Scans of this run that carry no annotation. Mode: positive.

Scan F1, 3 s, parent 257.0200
59.9874 6
62.9475 6
74.0642 6
84.9338 7
111.0890 100
140.0681 31
189.0322 12

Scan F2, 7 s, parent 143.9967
84.9376 2
84.9598 100
97.0075 8
102.9482 6
102.9701 16
120.0235 21
120.9807 5
121.9660 4
122.0192 27

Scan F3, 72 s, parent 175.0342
76.8712 2
100.0659 2
128.0155 3
132.0807 3
146.0599 100
147.0635 18
151.9377 3
175.0345 21

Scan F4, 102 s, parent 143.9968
84.9597 100
97.0078 9
102.0129 2
102.9702 17
120.0235 28
120.9808 5
122.0192 29

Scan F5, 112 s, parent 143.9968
84.9597 100
86.0963 5
97.0077 9
102.0131 2
102.9703 18
120.0234 29
120.9807 6
121.9658 4
122.0191 30

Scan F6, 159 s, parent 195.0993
58.0655 32
71.9520 20
72.9373 11
107.0491 4
113.9637 65
130.9892 5
131.9740 37
135.0439 100
136.0473 13
195.0994 18

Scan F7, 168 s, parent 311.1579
85.0650 2
86.0965 2
106.9117 1
109.0372 2
132.1387 2
136.0762 1
225.1095 38
226.1158 2
293.1927 2
311.1576 100

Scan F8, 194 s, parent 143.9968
60.9580 5
78.9972 4
79.0180 4
84.9597 100
97.0073 21
102.9701 19
103.0542 15
120.0235 62
121.9661 17
122.0191 76

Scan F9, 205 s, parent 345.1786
153.0311 5
183.8330 6
188.9842 6
190.0834 20
245.2468 5
273.1675 22
303.9771 7
327.1678 68
328.1712 7
345.1814 100

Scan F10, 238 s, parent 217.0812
62.9821 5
70.0654 4
84.9595 4
97.0284 3
157.0259 74
158.0294 13
217.0813 100

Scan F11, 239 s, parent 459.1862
80.9479 8
142.9386 12
178.1564 2
224.0249 2
226.0451 100
227.0485 4
304.9070 3
352.1368 10
353.1440 5
459.1890 17

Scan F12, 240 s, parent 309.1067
71.9027 2
109.0648 2
159.0394 27
228.0483 3
290.2125 3
309.1068 100

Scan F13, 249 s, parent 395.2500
90.9055 4
243.0879 14
288.1196 28
395.2475 100

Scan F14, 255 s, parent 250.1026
69.0701 19
69.9417 3
77.8815 3
133.1010 3
179.1052 4
182.0493 100
194.0492 16

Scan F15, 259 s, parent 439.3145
59.0496 57
101.8806 7
131.0701 34
317.6604 8
439.3141 100

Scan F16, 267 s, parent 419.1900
148.0729 19
188.0675 2
269.1617 9
276.0977 4
294.1095 100
295.1126 5
313.1514 34
381.3449 2
419.1944 33

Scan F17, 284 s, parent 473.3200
81.0614 4
82.9975 4
86.0965 5
168.9551 5
431.2763 100
432.2809 63
438.1810 5
473.3230 93

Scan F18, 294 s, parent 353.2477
107.0855 32
119.0855 28
145.1010 43
147.1169 28
157.1015 51
159.1166 62
171.1167 38
185.1320 29
211.1483 38
335.2378 100

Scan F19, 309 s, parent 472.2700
80.9478 25
109.1133 5
247.0890 5
314.8655 5
393.2201 5
413.2356 7
431.2461 78
432.2505 10
449.2573 100
450.2596 9

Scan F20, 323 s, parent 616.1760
281.8644 1
404.7699 1
498.1490 20
499.1547 3
551.7468 2
557.1631 63
558.1660 10
616.1763 100

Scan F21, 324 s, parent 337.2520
95.0853 11
145.1012 18
209.1323 22
225.1633 12
227.1431 21
255.1736 23
293.2263 11
309.2555 14
319.2419 35
337.2551 100

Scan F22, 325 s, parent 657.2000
88.0051 5
176.7828 5
263.1367 5
267.7265 5
276.1937 6
352.7041 6
498.1460 6
557.1619 25
616.1768 100
617.1810 18

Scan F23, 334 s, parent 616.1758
77.0344 2
197.0165 2
311.1992 3
389.0673 3
457.7254 3
498.1500 19
557.1619 54
558.1660 14
616.1760 100

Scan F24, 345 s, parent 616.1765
73.0573 6
74.0562 6
252.2591 7
265.1735 6
287.9903 7
350.3481 6
498.1512 10
557.1649 59
558.1666 13
616.1754 100

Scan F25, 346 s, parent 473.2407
80.9480 100
82.9452 2
413.2375 3
414.2385 4
431.2466 9
432.2527 2
437.2627 12
449.2586 13
450.2620 4
473.2431 3

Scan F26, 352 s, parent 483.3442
104.1069 11
184.0739 12
295.7158 6
325.6711 6
337.3310 5
368.0346 5
483.3452 100

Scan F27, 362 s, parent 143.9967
60.9581 8
62.9294 17
79.0180 25
84.9597 59
88.0232 8
103.9553 10
120.0234 8
120.9648 10
121.9660 100
122.0191 40

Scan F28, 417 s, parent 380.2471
58.0379 5
126.0448 5
145.0769 6
321.2077 50
339.2204 100
340.2260 8
357.2327 53

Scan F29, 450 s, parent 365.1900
207.9834 7
279.1031 9
281.1202 21
283.1348 14
299.1301 11
301.1458 100
319.1564 74
323.1948 7
324.1613 8
343.7919 7

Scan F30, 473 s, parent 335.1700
72.9373 3
90.9479 3
95.0857 3
237.0564 3
318.9208 2
331.1339 9
333.1492 24
335.1662 100

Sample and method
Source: Rattus
MS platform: Q Exactive
Preparation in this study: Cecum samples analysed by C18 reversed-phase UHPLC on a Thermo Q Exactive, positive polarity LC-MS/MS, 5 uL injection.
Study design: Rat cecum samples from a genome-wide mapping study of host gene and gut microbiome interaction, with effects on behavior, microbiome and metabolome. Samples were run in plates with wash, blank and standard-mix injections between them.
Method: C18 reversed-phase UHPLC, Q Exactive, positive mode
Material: cecum
Data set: SEED - Rat Cecum
Tags: SEED, CMI, rat, cecum
Repository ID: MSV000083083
